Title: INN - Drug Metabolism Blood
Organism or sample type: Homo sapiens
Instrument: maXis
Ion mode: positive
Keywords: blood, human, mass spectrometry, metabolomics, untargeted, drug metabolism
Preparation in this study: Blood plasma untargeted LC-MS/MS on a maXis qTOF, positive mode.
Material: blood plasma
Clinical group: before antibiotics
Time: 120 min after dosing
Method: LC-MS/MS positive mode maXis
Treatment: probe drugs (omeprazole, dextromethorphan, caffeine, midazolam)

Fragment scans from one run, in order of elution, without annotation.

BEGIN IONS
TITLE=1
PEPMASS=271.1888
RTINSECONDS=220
242.214 100
213.137 93
212.017 89
235.170 70
170.946 68
147.121 64
227.165 50
118.993 48
END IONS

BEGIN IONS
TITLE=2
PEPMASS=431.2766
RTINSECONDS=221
431.277 100
394.659 6
123.117 5
238.157 5
156.987 5
253.119 5
321.244 5
109.100 4
379.818 3
415.317 3
383.203 3
413.205 3
END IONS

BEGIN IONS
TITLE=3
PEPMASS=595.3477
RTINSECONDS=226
303.170 100
180.104 46
305.187 25
304.175 13
181.103 12
468.241 7
120.082 6
234.881 6
529.005 6
343.166 5
172.987 5
212.226 5
384.729 5
277.171 5
182.110 5
291.174 5
306.204 5
539.222 5
564.207 5
575.392 5
436.705 5
174.891 4
257.225 4
282.989 4
559.373 4
179.092 4
578.239 4
254.859 4
END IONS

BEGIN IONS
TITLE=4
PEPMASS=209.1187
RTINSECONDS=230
209.120 100
135.045 23
153.065 16
107.034 7
139.038 7
133.839 6
END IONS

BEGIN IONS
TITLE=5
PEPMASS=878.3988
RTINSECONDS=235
308.128 100
593.261 22
309.134 15
594.259 13
326.139 11
END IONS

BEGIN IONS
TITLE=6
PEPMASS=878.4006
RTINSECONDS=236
308.129 100
594.261 27
593.263 23
309.135 10
326.131 7
831.998 6
86.093 5
749.429 5
875.838 5
576.966 4
770.596 4
492.027 4
595.278 4
253.010 4
END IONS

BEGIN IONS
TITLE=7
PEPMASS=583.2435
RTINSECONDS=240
345.142 100
566.233 90
297.124 89
254.139 82
508.221 82
283.114 77
287.135 75
495.196 72
394.319 70
567.270 65
581.238 65
566.164 62
253.131 58
161.134 55
568.234 55
509.303 54
260.123 52
271.136 52
494.203 51
412.348 46
567.222 46
373.134 45
516.843 45
352.752 42
366.242 42
382.845 42
164.912 41
490.107 39
END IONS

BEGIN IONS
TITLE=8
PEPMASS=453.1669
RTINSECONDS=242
453.170 100
93.069 13
368.183 12
343.055 11
234.926 9
335.225 9
389.299 9
193.117 9
330.353 7
407.192 7
394.003 7
377.012 6
240.870 6
339.086 6
414.333 5
442.854 4
END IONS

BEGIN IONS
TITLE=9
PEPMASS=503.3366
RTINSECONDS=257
503.337 100
322.339 14
226.947 13
460.993 11
236.116 10
483.268 10
320.860 9
461.222 8
194.932 8
255.216 8
366.199 8
340.189 8
371.056 8
373.727 8
392.833 8
430.006 8
161.100 7
435.130 7
471.377 7
500.372 7
433.055 7
485.341 6
187.034 6
363.291 6
372.945 6
374.792 6
222.018 6
431.162 6
END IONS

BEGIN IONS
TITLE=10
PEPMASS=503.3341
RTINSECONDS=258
503.331 100
442.222 14
303.900 12
501.313 12
466.806 12
255.118 11
454.215 11
459.108 11
289.179 11
367.116 11
445.241 11
459.306 11
421.222 10
247.135 10
393.029 10
430.502 10
486.320 10
209.148 9
391.754 9
485.343 9
208.946 9
311.075 9
450.095 9
314.172 8
356.836 8
361.300 8
249.071 8
331.281 8
END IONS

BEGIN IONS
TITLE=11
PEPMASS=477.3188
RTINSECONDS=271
477.318 100
444.328 13
97.065 11
116.852 8
234.140 8
419.752 8
463.200 8
119.018 8
347.158 7
356.258 7
416.075 7
275.038 7
290.354 7
371.191 7
193.032 7
251.124 7
285.205 7
303.221 7
263.092 6
319.258 6
447.779 6
172.987 6
236.154 6
432.244 6
445.871 6
459.313 6
220.934 6
311.234 5
END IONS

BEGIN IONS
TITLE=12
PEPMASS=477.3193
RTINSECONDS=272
477.315 100
475.309 48
289.174 30
238.915 19
328.793 15
337.334 12
187.150 12
353.187 12
186.943 10
436.160 10
245.194 10
445.291 10
384.728 10
387.929 10
441.114 10
445.143 10
430.781 9
395.965 9
440.315 9
455.262 9
194.079 9
238.878 9
290.183 9
345.285 9
399.189 9
421.789 9
461.067 9
474.263 8
END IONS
